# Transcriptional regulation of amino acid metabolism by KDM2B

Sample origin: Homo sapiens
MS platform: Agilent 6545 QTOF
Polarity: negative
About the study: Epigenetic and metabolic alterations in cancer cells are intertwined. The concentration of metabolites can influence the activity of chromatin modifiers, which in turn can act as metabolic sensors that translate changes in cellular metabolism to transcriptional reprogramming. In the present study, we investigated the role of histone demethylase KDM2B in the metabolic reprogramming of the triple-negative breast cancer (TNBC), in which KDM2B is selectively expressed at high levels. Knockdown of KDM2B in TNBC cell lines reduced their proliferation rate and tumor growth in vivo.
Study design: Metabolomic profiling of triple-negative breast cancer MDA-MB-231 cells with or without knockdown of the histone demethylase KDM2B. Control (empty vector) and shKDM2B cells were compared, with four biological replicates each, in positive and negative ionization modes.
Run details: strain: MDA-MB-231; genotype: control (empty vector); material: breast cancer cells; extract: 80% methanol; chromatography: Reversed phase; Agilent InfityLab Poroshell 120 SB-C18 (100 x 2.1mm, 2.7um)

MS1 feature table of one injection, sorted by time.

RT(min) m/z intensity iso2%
5.26 504.2140 1.1e5 -
5.28 158.0810 8.9e4 -
5.28 179.8407 6.4e4 -
5.29 319.0960 9.2e4 -
5.30 227.1029 1.5e5 -
5.30 192.9281 6.8e4 -
5.31 99.0435 1.0e5 -
5.31 382.1079 5.2e4 -
5.34 487.2519 4.2e4 -
5.36 209.0274 5.3e4 -
5.36 329.0908 4.6e4 -
5.37 188.0376 1.3e5 -
5.37 350.8962 1.1e5 92
5.37 302.1353 6.8e4 -
5.37 148.0424 5.3e4 -
5.37 258.0415 5.0e4 -
5.38 226.0306 6.9e4 -
5.38 142.0497 5.2e4 -
5.39 422.1928 2.0e5 4
5.39 161.0445 6.7e4 -
5.39 542.2612 6.4e4 9
5.40 102.9553 8.8e4 -
5.40 206.0485 4.9e4 -
5.40 491.1826 3.8e4 -
5.44 291.0991 1.5e5 -
5.44 801.3491 5.1e4 -
5.46 135.0093 5.0e4 -
5.46 300.1930 3.8e4 -
5.47 411.1892 1.3e5 -
5.47 330.1674 1.2e5 -
5.47 248.0244 4.7e4 -
5.47 222.0768 4.5e4 -
5.52 365.1357 7.9e4 -
5.52 275.1039 4.6e4 -
5.53 157.0496 1.7e5 -
5.53 280.0825 4.2e4 -
5.55 144.0653 2.3e5 -
5.57 248.0411 4.2e4 -
5.58 98.0596 1.7e5 -
5.58 388.1729 5.1e4 -
5.59 158.0810 3.3e5 -
5.59 300.9036 2.1e5 58
5.59 265.1327 1.2e5 -
5.59 178.0334 8.4e4 -
5.59 158.9774 7.6e4 -
5.59 171.0652 5.7e4 -
5.59 99.0073 5.3e4 -
5.59 336.8805 4.1e4 -
5.59 338.8773 4.0e4 -
5.61 267.0810 1.4e5 -
5.63 296.0821 1.1e5 -
5.65 427.1398 5.7e4 -
5.65 188.0215 4.5e4 -
5.66 215.0555 4.5e4 -
5.68 293.1505 8.3e4 -
5.70 144.0653 2.0e5 -
5.70 427.1237 7.5e4 -
5.70 158.9774 7.0e4 -
5.70 252.0876 5.0e4 -
5.71 192.9281 6.2e4 -
5.74 500.2056 7.1e4 -
5.75 615.2092 5.1e4 -
5.76 491.6450 7.4e4 -
5.77 516.1763 8.2e4 -
5.77 419.2415 7.6e4 -
5.77 331.1403 6.1e4 -
5.77 125.0594 3.8e4 -
5.79 275.1040 9.6e4 -
5.79 144.0338 4.8e4 -
5.79 235.0794 1.4e5 -
5.79 274.9861 1.0e5 -
5.79 127.0387 4.0e4 -
5.80 197.0420 2.8e5 -
5.80 147.0648 1.0e5 -
5.80 281.1001 4.3e4 -
5.80 380.1459 4.1e4 -
5.81 259.0134 1.2e5 -
5.81 187.0134 9.7e4 -
5.81 319.9834 5.1e4 -
5.82 85.0643 4.9e4 -
5.83 215.0914 3.8e4 -
5.84 272.0778 4.5e4 -
5.85 188.0920 1.1e5 -
5.85 260.0454 8.1e4 -
5.86 333.0919 2.9e5 -
5.86 426.1347 4.8e4 -
5.86 179.0167 4.0e4 -
5.89 343.0966 1.4e5 -
5.89 215.0817 8.4e4 -
5.89 248.0244 5.6e4 -
5.92 328.1512 4.0e4 -
5.93 245.1025 1.5e5 -
5.93 263.1395 3.9e4 -
5.94 127.0751 5.1e4 -
5.94 564.1779 4.1e4 -
5.96 255.0874 4.7e4 -
5.96 245.0595 2.3e5 -
5.96 199.0716 6.3e4 -
5.97 220.0643 2.7e5 -
5.98 332.1253 5.7e4 -
5.99 275.0703 4.4e4 -
5.99 541.1611 4.1e4 -
6.02 642.3212 1.5e5 -
6.02 452.1673 4.3e4 -
6.02 225.0876 3.9e4 -
6.05 564.1782 5.3e4 -
6.07 336.1560 2.5e5 2
6.07 422.1577 1.5e5 5
6.07 190.0177 6.3e4 -
6.07 248.0412 5.7e4 -
6.07 130.0496 4.2e4 -
6.09 192.9280 6.3e4 -
6.09 244.9848 3.8e4 -
6.10 245.1025 1.4e5 -
6.10 318.1091 8.7e4 -
6.11 164.9263 1.1e5 -
6.11 131.0335 8.0e4 -
6.12 102.9553 8.7e4 -
6.12 169.9906 8.4e4 -
6.12 235.0219 7.0e4 -
6.12 320.1286 4.7e4 -
6.13 126.0004 5.0e4 -
6.16 293.1505 3.1e5 -
6.16 199.0716 4.4e4 -
6.18 327.1346 1.1e5 -
6.19 98.0233 6.8e4 -
6.19 356.1830 1.5e5 -
6.20 261.0418 2.9e5 -
6.20 243.1710 6.2e4 -
6.21 187.0134 9.8e4 -
6.22 197.0420 2.6e5 -
6.22 235.0794 1.5e5 -
6.22 145.0492 1.3e5 -
6.23 274.9861 8.2e4 -
6.23 319.9833 4.4e4 -
6.24 411.1262 1.0e5 -
6.24 248.0411 6.4e4 -
6.26 293.1144 2.1e5 -
6.26 201.0760 9.6e4 -
6.30 905.4753 2.8e5 12
6.30 233.0428 4.2e4 -
6.30 132.8665 4.4e4 -
6.30 365.1357 4.4e4 -
6.32 219.5620 3.8e5 -
6.32 232.0464 5.7e4 -
6.35 443.1703 5.9e4 30
6.35 518.2234 4.0e4 -
6.36 287.1250 9.5e4 -
6.36 205.9313 4.1e4 -
6.37 525.1656 5.4e4 -
6.40 168.8351 3.8e4 -
6.41 299.1164 7.5e4 -
6.42 477.1663 7.5e4 -
6.42 383.0519 3.7e4 -
6.43 248.0244 7.1e4 -
6.43 377.0418 5.1e4 -
6.43 346.1289 5.0e4 -
6.43 345.1326 3.8e4 -
6.44 130.9912 6.7e4 -
6.46 164.9263 1.1e5 -
6.49 339.1022 1.5e5 -
6.50 699.3181 1.9e5 -
6.52 500.3090 2.1e5 4
6.54 302.1508 3.3e5 -
6.54 131.0335 7.4e4 -
6.54 248.0410 7.1e4 -
6.54 130.0159 4.7e4 -
6.54 188.0215 4.6e4 -
6.55 295.1119 2.3e5 -
6.55 234.0254 9.1e4 -
6.55 362.1727 4.4e4 -
6.58 784.1507 3.2e5 9
6.58 376.1184 8.9e4 -
6.58 599.3518 7.0e4 7
6.59 630.7863 2.3e5 -
6.61 259.1301 5.2e4 -
6.62 356.0921 1.1e5 -
6.63 365.1357 4.4e4 -
6.64 309.1128 2.4e5 -
6.64 358.1983 5.3e4 -
6.67 428.2512 5.8e4 -
6.67 364.1882 5.4e4 -
6.67 331.1401 5.3e4 -
6.67 254.0669 4.4e4 -
6.68 706.2181 1.2e5 13
6.69 228.0426 6.7e4 -
6.70 550.2522 3.9e4 -
6.71 812.3231 1.5e5 9
6.71 248.0244 7.7e4 -
6.71 439.2192 3.8e4 -
6.73 316.1872 4.3e4 -
6.74 330.1672 9.4e4 -
6.74 235.0222 7.1e4 -
6.75 187.0060 3.6e5 -
6.75 680.3144 1.1e5 -
6.75 279.1479 5.0e4 27
6.77 101.0230 1.4e5 -
6.78 402.1339 4.5e4 -
6.80 331.1515 7.1e4 -
6.81 687.3270 8.0e4 -
6.81 259.1301 6.6e4 -
6.81 363.1112 5.4e4 -
6.81 334.1773 4.2e4 -
6.82 130.9912 7.0e4 -
6.83 309.1128 2.4e5 -
6.84 154.0133 5.1e4 -
6.84 200.0378 3.7e4 -
6.86 144.9907 8.2e4 -
6.87 158.0106 4.3e4 -
6.87 607.2592 3.7e4 -
6.89 131.0335 7.0e4 -
6.90 330.1665 1.0e5 -
6.90 331.1401 4.9e4 -
6.91 270.0251 7.4e4 -
6.94 145.0301 9.8e4 -
6.96 215.0917 3.0e5 -
6.96 244.0284 1.3e5 -
6.96 487.1957 1.2e5 -
6.96 342.1674 5.1e4 -
6.97 241.1187 2.1e5 -
6.97 472.2416 8.9e4 -
6.97 331.1515 7.3e4 -
6.98 759.3902 4.1e4 -
7.00 229.1077 9.9e4 -
7.00 144.9907 8.2e4 -
7.02 185.0268 2.3e5 -
7.02 704.3430 4.3e4 -
7.02 470.2620 3.8e4 -
7.05 505.1981 3.0e5 4
7.05 300.1932 3.0e5 -
7.05 158.0810 1.1e5 -
7.05 385.2462 1.0e5 -
7.06 336.1692 3.8e4 24
7.08 362.1761 2.9e5 4
7.08 599.3520 2.8e5 7
7.08 419.1609 6.3e4 -
7.08 635.3299 4.1e4 32
7.10 145.0495 1.0e5 -
7.11 257.1026 6.2e4 -
7.13 764.8383 3.3e5 -
7.13 293.1142 6.4e4 -
7.13 189.0178 5.8e4 -
7.13 188.0216 4.5e4 -
7.14 343.0967 3.0e5 -
7.14 279.1479 2.8e5 32
7.14 382.5507 1.2e5 -
7.14 295.1120 8.2e4 -
7.14 311.1583 6.3e4 -
7.16 455.2519 1.5e5 4
7.18 719.3442 7.6e4 -
7.18 158.0107 4.9e4 -
7.19 563.2832 5.1e4 -
7.21 364.1519 1.2e5 -
7.21 120.0440 4.1e4 -
7.22 348.0688 7.5e4 -
7.22 659.2534 5.3e4 -
7.22 463.2208 4.5e4 -
7.22 166.9231 4.0e4 -
7.23 585.2195 1.5e5 7
7.25 238.0716 3.8e5 -
7.25 252.0876 2.5e5 -
7.26 321.1088 4.7e4 -
7.28 339.1022 8.0e4 -
7.28 399.2721 6.5e4 -
7.29 131.0701 3.1e5 -
7.29 221.9460 1.9e5 -
7.29 164.9263 1.1e5 -
7.32 277.1557 1.3e5 -
7.32 365.1357 9.3e4 -
7.32 243.0872 3.9e4 -
7.33 158.0810 1.4e5 -
7.33 716.3113 5.8e4 11
7.33 135.0439 5.4e4 -
7.33 300.1932 4.9e4 -
7.33 317.1238 8.9e4 -
7.33 323.0702 8.0e4 -
7.33 231.0499 4.9e4 -
7.33 344.1828 4.6e4 -
7.34 239.0590 1.2e5 -
7.34 747.3359 3.8e4 -
7.36 271.1184 3.9e4 -
7.39 605.2614 5.2e4 5
7.41 239.0922 4.6e4 -
7.41 316.1872 1.1e5 -
7.43 92.9942 5.3e4 -
7.44 287.1135 7.1e4 -
7.44 170.8320 5.3e4 -
7.47 581.7370 1.8e5 -
7.47 717.8733 9.0e4 -
7.49 273.0167 1.4e5 -
7.49 546.2192 7.8e4 -
7.49 158.9774 9.8e4 -
7.49 358.1983 7.6e4 -
7.51 339.1020 8.9e4 -
7.51 375.1654 8.5e4 -
7.51 421.1369 5.5e4 -
7.52 172.0970 9.0e4 -
7.54 277.1557 2.9e5 -
7.54 435.2239 2.0e5 4
7.55 254.0216 1.3e5 -
7.55 334.9972 3.9e4 -
7.56 273.0981 1.8e5 -
7.57 159.0069 8.3e4 -
7.57 590.7674 4.0e4 -
7.58 257.0051 4.6e4 -
7.59 187.0600 5.1e4 -
7.60 394.1979 4.9e4 -
7.61 334.1772 8.8e4 -
7.63 780.8502 1.4e5 -
7.66 248.0244 8.6e4 -
7.66 275.0576 6.8e4 -
7.67 481.2131 3.2e5 4
7.67 351.1019 8.0e4 -
7.67 93.0063 4.9e4 -
7.67 588.2898 4.9e4 92
7.67 257.1025 4.9e4 -
7.69 202.1077 1.1e5 -
7.69 171.0652 4.8e4 -
7.70 159.0650 1.5e5 -
7.70 203.0339 1.1e5 -
7.70 192.0656 8.7e4 -
7.70 231.0866 8.0e4 -
7.70 127.0751 4.5e4 -
7.71 161.0445 6.6e4 -
7.72 131.0701 8.9e4 -
7.73 586.2514 7.5e4 -
7.74 339.1021 1.2e5 -
7.74 316.1661 3.8e4 -
7.75 373.2087 2.9e5 -
7.75 202.0375 8.3e4 -
7.75 206.0324 4.1e4 -
7.76 364.1882 1.0e5 -
7.76 491.1826 6.6e4 -
7.76 189.0178 5.3e4 -
7.76 663.8105 4.0e4 -
7.76 247.1183 3.9e4 -
7.78 522.2386 3.0e5 4
7.78 874.8839 2.7e5 -
7.78 271.1184 3.8e4 -
7.78 355.0730 1.4e5 -
7.78 202.1077 1.2e5 -
7.78 667.1897 9.7e4 -
7.78 207.0117 8.9e4 -
7.78 598.3581 6.0e4 -
7.79 159.0069 9.8e4 -
7.79 950.5396 8.3e4 -
7.79 379.0971 6.3e4 -
7.79 188.9969 5.0e4 -
7.79 401.0785 4.9e4 -
7.79 417.0443 4.3e4 -
7.80 172.0970 1.8e5 -
7.80 558.2336 7.1e4 -
7.80 973.5412 6.1e4 -
7.80 301.1291 4.4e4 -
7.81 273.0982 1.7e5 -
7.81 815.3789 4.5e4 -
7.83 451.2567 6.4e4 -
7.84 441.2276 2.1e5 32
7.84 473.2383 4.0e4 -
7.85 371.2300 1.1e5 -
7.86 275.1039 3.0e5 -
7.86 329.1600 5.0e4 -
7.87 165.0545 3.6e5 -
7.88 609.7863 6.8e4 -
7.88 328.2245 5.5e4 -
7.89 488.2275 4.7e4 -
7.89 158.9774 9.5e4 -
7.89 962.9084 9.0e4 -
7.89 168.8351 4.4e4 -
7.91 313.1329 2.2e5 32
7.92 345.1433 6.4e4 -
7.92 192.9884 6.2e4 -
7.92 229.8816 4.1e4 -
7.92 271.0210 3.9e4 -
7.93 491.1826 5.7e4 -
7.94 210.9989 7.3e4 -
7.94 801.3777 5.0e4 -
7.95 192.9281 5.8e4 -
7.96 562.2352 3.8e4 -
7.96 251.9380 4.9e4 -
7.97 229.1077 9.1e4 -
7.98 911.4871 7.0e4 14
7.99 209.0032 9.9e4 -
8.00 143.0700 5.0e4 -
8.01 186.1125 2.1e5 -
8.01 158.9774 1.0e5 -
8.01 130.9912 8.3e4 -
8.02 131.0123 7.8e4 -
8.02 333.1193 7.5e4 -
8.02 428.1420 6.9e4 32
8.02 295.0758 6.6e4 -
8.03 230.1026 8.4e4 -
8.03 542.7354 5.8e4 -
8.04 513.2824 5.0e4 -
8.05 380.1653 1.3e5 -
8.05 170.8320 5.6e4 -
8.06 159.0069 9.6e4 -
8.07 846.3727 2.2e5 -
8.07 366.1487 8.3e4 -
8.07 182.9874 7.0e4 -
